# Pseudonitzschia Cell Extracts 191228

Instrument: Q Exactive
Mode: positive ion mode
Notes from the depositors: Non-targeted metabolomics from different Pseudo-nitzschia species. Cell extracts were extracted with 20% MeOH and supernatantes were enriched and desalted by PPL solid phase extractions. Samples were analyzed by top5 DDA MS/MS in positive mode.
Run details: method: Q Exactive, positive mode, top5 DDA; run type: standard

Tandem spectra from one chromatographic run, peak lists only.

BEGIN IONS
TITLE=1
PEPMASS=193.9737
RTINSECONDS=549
135.0442 100
130.0167 76
170.9575 63
111.9687 43
152.9470 38
170.9729 38
141.9700 26
129.9790 20
102.0221 15
112.0063 14
107.0494 13
142.9776 11
152.9938 11
193.9724 10
82.9335 9
171.0385 8
END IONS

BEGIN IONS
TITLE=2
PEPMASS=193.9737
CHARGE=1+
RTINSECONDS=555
135.0442 100
130.0165 66
170.9576 48
111.9685 41
152.9475 38
170.9726 24
141.9702 18
129.9785 12
148.0272 11
153.1030 9
97.8523 8
END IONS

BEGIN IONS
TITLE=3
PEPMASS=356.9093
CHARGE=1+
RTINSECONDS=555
90.9771 100
220.9344 85
288.9218 38
308.3178 3
89.0605 2
158.9638 2
308.3500 2
END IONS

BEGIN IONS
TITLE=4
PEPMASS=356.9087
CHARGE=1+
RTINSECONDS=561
90.9771 100
220.9344 88
288.9217 44
89.0602 3
288.9530 2
END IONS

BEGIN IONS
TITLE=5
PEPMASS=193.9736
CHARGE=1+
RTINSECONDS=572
135.0440 100
130.0164 64
152.9474 36
170.9577 33
111.9686 24
170.9715 15
148.0274 14
171.0381 14
141.9706 12
129.9789 9
149.0601 8
112.0065 8
142.9783 8
END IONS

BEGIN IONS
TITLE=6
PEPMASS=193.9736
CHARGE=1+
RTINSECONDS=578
135.0440 100
130.0168 58
170.9578 26
170.9734 20
111.9685 20
152.9471 18
129.9791 16
112.0065 11
152.1178 11
141.9700 10
171.0380 9
148.0273 9
138.1807 8
107.0500 7
106.9366 7
END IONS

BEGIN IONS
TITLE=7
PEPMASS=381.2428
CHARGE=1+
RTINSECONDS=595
381.2441 100
145.0428 18
129.0480 14
363.3177 7
365.2974 5
347.2886 2
363.2343 2
131.0279 2
113.0167 1
176.1519 1
155.8041 1
121.0900 1
79.0756 1
END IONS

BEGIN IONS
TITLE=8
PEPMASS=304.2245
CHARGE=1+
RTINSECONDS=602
304.2248 100
90.9772 12
91.0548 11
77.0726 4
END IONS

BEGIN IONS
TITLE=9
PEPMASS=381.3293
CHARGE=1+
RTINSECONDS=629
381.3293 100
145.0427 17
129.0479 13
363.3197 6
365.2975 4
347.2881 2
131.0276 2
113.0170 1
308.3028 1
147.0224 1
308.2623 1
308.3335 1
201.2189 1
363.2839 1
209.9160 1
309.0459 1
304.8955 1
75.0173 1
END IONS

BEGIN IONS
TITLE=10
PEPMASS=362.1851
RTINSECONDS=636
347.1616 100
362.1859 53
90.9771 7
279.1759 3
321.2402 3
158.9644 3
321.1821 2
END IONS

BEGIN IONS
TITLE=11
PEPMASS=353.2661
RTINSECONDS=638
353.2661 100
90.9772 28
80.9484 27
158.9640 12
216.9227 7
226.9516 3
121.0647 3
81.0190 1
230.1401 1
194.1146 1
89.0601 1
91.0546 1
165.0907 1
95.0859 1
148.9361 1
107.9668 1
146.9303 1
137.1707 1
END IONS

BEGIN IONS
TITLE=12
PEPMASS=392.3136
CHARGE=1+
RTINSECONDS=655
262.1777 100
149.0233 20
392.3151 18
150.0267 12
81.0191 9
374.3044 7
276.1931 7
94.0269 4
294.0193 3
80.9487 3
88.1058 3
END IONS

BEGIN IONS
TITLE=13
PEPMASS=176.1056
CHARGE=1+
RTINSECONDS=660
135.0790 100
176.1057 46
134.0713 45
94.0530 12
82.0531 9
153.0895 5
95.0608 5
108.0685 5
93.0451 4
136.0743 3
109.0398 3
161.0821 2
END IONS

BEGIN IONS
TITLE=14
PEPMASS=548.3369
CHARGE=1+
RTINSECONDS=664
297.1484 100
163.1117 30
213.0910 21
241.0857 18
353.2109 14
119.0493 8
191.1068 7
391.1899 6
269.1528 5
175.1117 4
107.0496 3
475.2478 2
419.1852 2
END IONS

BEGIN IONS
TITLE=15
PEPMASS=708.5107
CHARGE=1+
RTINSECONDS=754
495.2655 100
607.3903 57
439.2029 55
551.3280 51
663.4525 42
383.1403 28
327.0781 11
END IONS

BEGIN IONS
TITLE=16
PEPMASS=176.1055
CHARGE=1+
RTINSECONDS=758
135.0789 100
176.1055 45
134.0712 43
94.0529 12
82.0530 8
153.0894 5
93.0451 4
95.0607 4
108.0685 4
136.0742 3
109.0398 3
161.0820 2
END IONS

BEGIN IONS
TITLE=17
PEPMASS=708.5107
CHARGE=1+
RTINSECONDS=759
495.2656 100
607.3908 54
439.2030 51
551.3282 50
663.4532 46
383.1404 27
327.0779 11
200.9523 3
END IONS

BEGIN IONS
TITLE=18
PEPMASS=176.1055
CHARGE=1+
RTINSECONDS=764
135.0790 100
134.0712 45
176.1056 44
94.0529 12
82.0530 9
153.0895 5
108.0685 5
93.0451 5
95.0607 5
136.0742 4
109.0399 3
END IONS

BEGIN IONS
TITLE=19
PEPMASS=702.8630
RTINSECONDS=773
226.9514 100
158.9640 51
90.9771 38
362.9261 17
294.9387 7
430.9141 5
END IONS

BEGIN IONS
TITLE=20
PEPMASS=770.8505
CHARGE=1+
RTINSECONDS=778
226.9514 100
158.9640 59
90.9771 39
362.9258 20
430.9140 9
294.9385 6
END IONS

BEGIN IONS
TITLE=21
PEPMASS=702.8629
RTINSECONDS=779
226.9514 100
158.9640 55
90.9771 40
362.9261 15
294.9385 6
430.9151 4
END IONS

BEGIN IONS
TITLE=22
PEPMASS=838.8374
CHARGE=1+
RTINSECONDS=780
226.9514 100
158.9640 50
90.9771 34
362.9259 22
430.9140 16
294.9385 7
498.9012 2
END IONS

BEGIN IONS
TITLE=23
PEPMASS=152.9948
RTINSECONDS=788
89.0024 100
111.9686 90
112.0182 36
98.0077 34
129.9790 31
117.9597 26
100.0147 20
101.0114 18
88.9529 18
88.0048 16
135.9701 15
140.9754 10
152.9949 6
79.9971 6
115.9644 5
97.0100 5
111.0206 4
118.9677 4
END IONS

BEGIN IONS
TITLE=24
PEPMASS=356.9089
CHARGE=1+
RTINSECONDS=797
90.9771 100
220.9344 81
288.9217 34
287.8849 19
305.8952 2
END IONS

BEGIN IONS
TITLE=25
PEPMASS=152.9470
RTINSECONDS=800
111.9686 100
129.9790 38
89.0025 28
88.9529 18
130.0163 13
98.0077 12
117.9598 9
88.0047 9
100.0144 9
112.0181 7
135.9698 6
102.0221 5
101.0117 5
88.0236 4
140.9756 4
148.0276 3
106.9635 3
111.0557 3
END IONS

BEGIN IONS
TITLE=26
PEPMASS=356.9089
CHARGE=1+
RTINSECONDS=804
90.9771 100
220.9345 80
288.9217 37
287.8853 16
END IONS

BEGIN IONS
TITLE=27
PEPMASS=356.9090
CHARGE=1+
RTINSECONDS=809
90.9771 100
220.9345 84
288.9217 38
287.8848 15
305.8962 2
288.9539 2
END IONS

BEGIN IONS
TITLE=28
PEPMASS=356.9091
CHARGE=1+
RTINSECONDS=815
90.9771 100
220.9345 74
288.9215 35
287.8846 11
305.8942 2
308.2043 2
END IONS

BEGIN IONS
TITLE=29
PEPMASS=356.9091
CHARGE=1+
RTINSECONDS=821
90.9771 100
220.9345 82
288.9218 37
287.8852 10
315.8846 3
308.3062 2
END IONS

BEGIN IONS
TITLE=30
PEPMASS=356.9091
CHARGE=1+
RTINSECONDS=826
90.9771 100
220.9344 79
288.9217 34
287.8845 6
END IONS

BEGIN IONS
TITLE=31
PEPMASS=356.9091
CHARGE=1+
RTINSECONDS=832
90.9771 100
220.9345 82
288.9216 37
287.8851 8
308.3064 2
288.9536 2
END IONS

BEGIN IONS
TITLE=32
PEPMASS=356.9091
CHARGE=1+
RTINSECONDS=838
90.9771 100
220.9344 80
288.9217 32
287.8850 5
308.3262 3
288.8898 2
END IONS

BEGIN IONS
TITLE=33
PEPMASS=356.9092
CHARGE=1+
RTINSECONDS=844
90.9771 100
220.9345 82
288.9215 36
287.8843 4
308.3432 3
END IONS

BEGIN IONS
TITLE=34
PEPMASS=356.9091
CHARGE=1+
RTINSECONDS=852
90.9771 100
220.9345 84
288.9216 36
287.8844 5
308.3288 3
END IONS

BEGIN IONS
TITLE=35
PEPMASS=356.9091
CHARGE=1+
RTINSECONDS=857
90.9771 100
220.9344 75
288.9219 31
287.8869 6
END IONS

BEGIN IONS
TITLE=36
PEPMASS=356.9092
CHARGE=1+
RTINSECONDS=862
90.9772 100
220.9345 85
288.9219 38
287.8857 6
END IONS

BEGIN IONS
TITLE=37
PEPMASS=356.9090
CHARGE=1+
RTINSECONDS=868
90.9771 100
220.9343 90
288.9216 38
287.8840 7
END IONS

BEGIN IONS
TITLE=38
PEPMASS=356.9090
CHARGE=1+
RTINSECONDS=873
90.9771 100
220.9344 88
288.9216 40
287.8847 6
288.9537 2
END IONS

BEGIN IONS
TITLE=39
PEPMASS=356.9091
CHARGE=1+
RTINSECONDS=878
90.9771 100
220.9343 72
288.9216 32
287.8845 5
END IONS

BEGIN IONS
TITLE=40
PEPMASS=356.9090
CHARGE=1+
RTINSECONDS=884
90.9771 100
220.9344 75
288.9215 34
287.8839 4
END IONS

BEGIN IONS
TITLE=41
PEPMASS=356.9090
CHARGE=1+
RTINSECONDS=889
90.9771 100
220.9344 83
288.9216 37
287.8850 7
308.3521 2
END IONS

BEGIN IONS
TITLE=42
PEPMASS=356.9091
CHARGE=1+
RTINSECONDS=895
90.9771 100
220.9344 72
288.9216 31
287.8849 5
308.3416 2
END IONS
